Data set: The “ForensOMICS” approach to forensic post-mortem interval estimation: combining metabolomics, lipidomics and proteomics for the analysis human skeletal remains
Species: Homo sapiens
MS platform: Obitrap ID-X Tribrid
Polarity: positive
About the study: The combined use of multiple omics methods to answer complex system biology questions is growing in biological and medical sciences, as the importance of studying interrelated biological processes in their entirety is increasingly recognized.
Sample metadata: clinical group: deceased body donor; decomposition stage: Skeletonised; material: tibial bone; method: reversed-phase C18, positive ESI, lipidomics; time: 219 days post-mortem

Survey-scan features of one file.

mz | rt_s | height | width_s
1082.8025 | 688 | 1.7e5 | 7
897.7490 | 688 | 2.2e5 | 5
918.8102 | 689 | 7.3e5 | 7
791.6670 | 689 | 2.0e5 | 5
756.6994 | 690 | 2.2e5 | 5
441.2974 | 690 | 1.8e5 | 58
846.7513 | 692 | 8.3e5 | 10
819.7249 | 692 | 6.4e5 | 12
369.3519 | 692 | 4.3e5 | 5
554.4617 | 692 | 2.9e5 | 3
483.8779 | 692 | 2.7e5 | 6
858.7418 | 692 | 1.9e5 | 9
539.7176 | 692 | 1.9e5 | 10
665.4626 | 692 | 1.8e5 | 30
934.7840 | 692 | 3.0e5 | 6
509.6985 | 692 | 2.4e5 | 10
889.7258 | 693 | 5.9e5 | 6
771.6849 | 693 | 2.9e5 | 5
869.6997 | 693 | 2.0e5 | 5
754.6906 | 693 | 2.0e5 | 12
723.6255 | 693 | 1.6e5 | 8
666.1304 | 694 | 1.7e5 | 12
849.6923 | 694 | 1.7e5 | 11
891.7411 | 695 | 7.5e5 | 6
808.7363 | 695 | 7.0e5 | 11
872.7657 | 695 | 6.4e5 | 14
906.7897 | 695 | 6.2e5 | 4
712.6592 | 695 | 3.6e5 | 6
855.7325 | 695 | 1.9e5 | 8
470.8520 | 697 | 1.7e5 | 22
841.7162 | 698 | 2.3e5 | 4
725.6803 | 698 | 2.2e5 | 3
666.4660 | 698 | 2.0e5 | 16
873.7301 | 698 | 1.9e5 | 6
910.1230 | 698 | 1.7e5 | 10
513.8421 | 698 | 3.2e5 | 13
708.7220 | 698 | 2.2e5 | 8
859.1021 | 698 | 1.6e5 | 34
901.7238 | 699 | 2.8e5 | 7
752.7477 | 699 | 3.6e5 | 6
675.6617 | 700 | 4.1e5 | 5
670.7066 | 700 | 2.6e5 | 3
842.7023 | 700 | 2.1e5 | 5
784.7308 | 700 | 2.1e5 | 8
569.0681 | 700 | 2.0e5 | 9
524.4151 | 700 | 1.7e5 | 11
807.7250 | 702 | 5.4e5 | 18
835.7560 | 702 | 4.1e5 | 14
627.1015 | 702 | 2.4e5 | 7
506.3922 | 702 | 2.0e5 | 11
811.6776 | 702 | 1.8e5 | 14
920.7679 | 702 | 1.7e5 | 7
519.7107 | 704 | 2.1e5 | 7
612.7600 | 704 | 1.9e5 | 12
834.7518 | 705 | 6.8e5 | 15
952.8144 | 705 | 2.9e5 | 6
524.7081 | 705 | 2.8e5 | 10
504.3666 | 705 | 2.4e5 | 2
946.7836 | 705 | 2.3e5 | 6
484.3814 | 705 | 1.9e5 | 10
978.8324 | 705 | 1.8e5 | 6
705.5813 | 705 | 1.8e5 | 18
951.8040 | 705 | 1.7e5 | 6
835.6190 | 706 | 1.9e5 | 42
728.6575 | 707 | 7.4e5 | 11
910.7629 | 707 | 5.9e5 | 4
832.7371 | 707 | 5.8e5 | 17
701.6297 | 707 | 4.6e5 | 9
902.6267 | 707 | 3.3e5 | 4
861.7710 | 707 | 2.3e5 | 18
950.8011 | 707 | 2.1e5 | 7
886.7824 | 707 | 1.9e5 | 14
712.6589 | 707 | 1.8e5 | 5
487.3599 | 707 | 1.7e5 | 5
727.5262 | 707 | 1.7e5 | 5
860.7667 | 709 | 4.0e5 | 14
858.7517 | 709 | 3.0e5 | 14
725.6801 | 709 | 1.7e5 | 4
665.7957 | 710 | 2.7e5 | 13
828.7218 | 710 | 1.9e5 | 4
719.5754 | 711 | 2.2e5 | 5
866.5972 | 711 | 1.8e5 | 30
680.8054 | 712 | 1.7e5 | 11
787.6765 | 713 | 1.9e5 | 5
829.7058 | 713 | 1.8e5 | 4
696.5737 | 713 | 5.2e5 | 9
897.7712 | 713 | 4.2e5 | 7
951.8172 | 713 | 2.2e5 | 6
817.7468 | 713 | 1.7e5 | 10
922.7834 | 715 | 7.1e5 | 6
788.7114 | 715 | 5.7e5 | 11
602.5651 | 715 | 4.9e5 | 4
1052.7644 | 715 | 4.4e5 | 5
894.8092 | 715 | 3.1e5 | 5
950.8143 | 715 | 2.3e5 | 7
873.7303 | 715 | 2.2e5 | 5
889.7255 | 715 | 2.0e5 | 9
793.6667 | 715 | 1.9e5 | 6
968.1644 | 715 | 1.8e5 | 21
841.6669 | 715 | 1.8e5 | 8
469.8625 | 715 | 1.7e5 | 10
504.7013 | 715 | 1.7e5 | 8
950.7236 | 715 | 1.7e5 | 5
799.6770 | 715 | 4.3e5 | 5
576.5502 | 715 | 2.5e5 | 4
1138.9192 | 715 | 2.4e5 | 4
922.8388 | 715 | 2.3e5 | 6
948.8571 | 715 | 2.2e5 | 6
920.8254 | 716 | 3.0e5 | 6
888.6115 | 716 | 1.7e5 | 12
825.6927 | 717 | 7.0e5 | 8
876.7902 | 718 | 6.2e5 | 8
852.7112 | 718 | 3.7e5 | 8
816.7419 | 718 | 2.5e5 | 11
679.6377 | 718 | 2.0e5 | 6
851.7077 | 721 | 6.3e5 | 8
946.1507 | 721 | 3.4e5 | 4
893.6974 | 721 | 2.3e5 | 6
514.3757 | 721 | 2.2e5 | 9
929.8255 | 721 | 2.1e5 | 7
924.1382 | 722 | 4.2e5 | 9
897.7716 | 722 | 2.9e5 | 3
887.6079 | 722 | 2.9e5 | 4
833.6375 | 722 | 2.3e5 | 10
394.3166 | 722 | 2.2e5 | 4
909.6199 | 722 | 2.1e5 | 4
729.5908 | 722 | 2.1e5 | 5
537.6756 | 722 | 1.9e5 | 3
789.6108 | 722 | 1.8e5 | 4
730.5302 | 722 | 1.7e5 | 8
925.7974 | 723 | 3.1e5 | 9
542.4245 | 723 | 1.7e5 | 5
733.6012 | 723 | 1.7e5 | 3
919.7124 | 724 | 2.1e5 | 7
732.5984 | 724 | 1.9e5 | 5
940.8285 | 724 | 1.8e5 | 6
553.7240 | 724 | 3.1e5 | 3
369.3516 | 724 | 2.0e5 | 8
813.6925 | 726 | 2.9e5 | 7
725.6795 | 726 | 6.3e5 | 5
487.3605 | 726 | 2.1e5 | 14
524.4149 | 726 | 1.8e5 | 9
583.7436 | 726 | 1.8e5 | 13
839.7077 | 728 | 4.3e5 | 9
948.7798 | 728 | 3.5e5 | 4
780.7790 | 728 | 2.5e5 | 3
801.6925 | 728 | 2.4e5 | 3
641.7765 | 728 | 2.0e5 | 10
736.7532 | 728 | 1.9e5 | 5
504.3671 | 729 | 1.7e5 | 8
632.6115 | 732 | 1.6e5 | 4
886.7834 | 733 | 6.9e5 | 9
568.7341 | 733 | 3.8e5 | 5
954.8314 | 733 | 2.7e5 | 5
779.0477 | 733 | 2.6e5 | 7
946.6524 | 733 | 2.3e5 | 10
924.6396 | 733 | 2.0e5 | 11
630.4755 | 733 | 1.8e5 | 30
699.5948 | 733 | 1.8e5 | 25
914.8142 | 734 | 3.1e5 | 9
865.7241 | 734 | 1.9e5 | 12
591.5681 | 735 | 1.7e5 | 5
658.6278 | 735 | 4.3e5 | 7
891.7376 | 735 | 2.0e5 | 10
590.5652 | 737 | 3.0e5 | 6
915.8179 | 737 | 2.5e5 | 7
873.7306 | 737 | 5.6e5 | 7
787.6372 | 737 | 4.6e5 | 5
887.7861 | 737 | 4.1e5 | 10
793.0630 | 737 | 3.2e5 | 4
952.8297 | 738 | 5.4e5 | 7
927.8170 | 739 | 4.6e5 | 6
874.7343 | 741 | 3.6e5 | 8
919.7847 | 741 | 5.2e5 | 4
905.6946 | 741 | 4.7e5 | 4
965.7162 | 741 | 3.7e5 | 3
470.3503 | 741 | 3.6e5 | 3
607.7634 | 741 | 3.4e5 | 6
480.4258 | 741 | 2.9e5 | 8
835.6188 | 741 | 2.8e5 | 4
666.1306 | 741 | 2.3e5 | 12
642.1113 | 741 | 2.2e5 | 9
1141.8190 | 741 | 2.2e5 | 17
717.5541 | 741 | 2.1e5 | 3
801.0607 | 741 | 1.9e5 | 9
602.4726 | 741 | 1.8e5 | 31
1126.8279 | 741 | 1.7e5 | 27
789.6113 | 741 | 1.7e5 | 20
447.3831 | 741 | 1.7e5 | 3
839.7869 | 742 | 4.3e5 | 5
1184.8424 | 742 | 3.1e5 | 7
627.4351 | 742 | 1.8e5 | 15
804.6032 | 742 | 1.8e5 | 5
651.7895 | 742 | 1.6e5 | 29
730.5831 | 744 | 3.0e5 | 3
869.6975 | 745 | 3.5e5 | 6
866.0963 | 745 | 4.2e5 | 3
934.7838 | 745 | 4.1e5 | 5
801.6928 | 745 | 3.1e5 | 6
598.0848 | 745 | 2.9e5 | 7
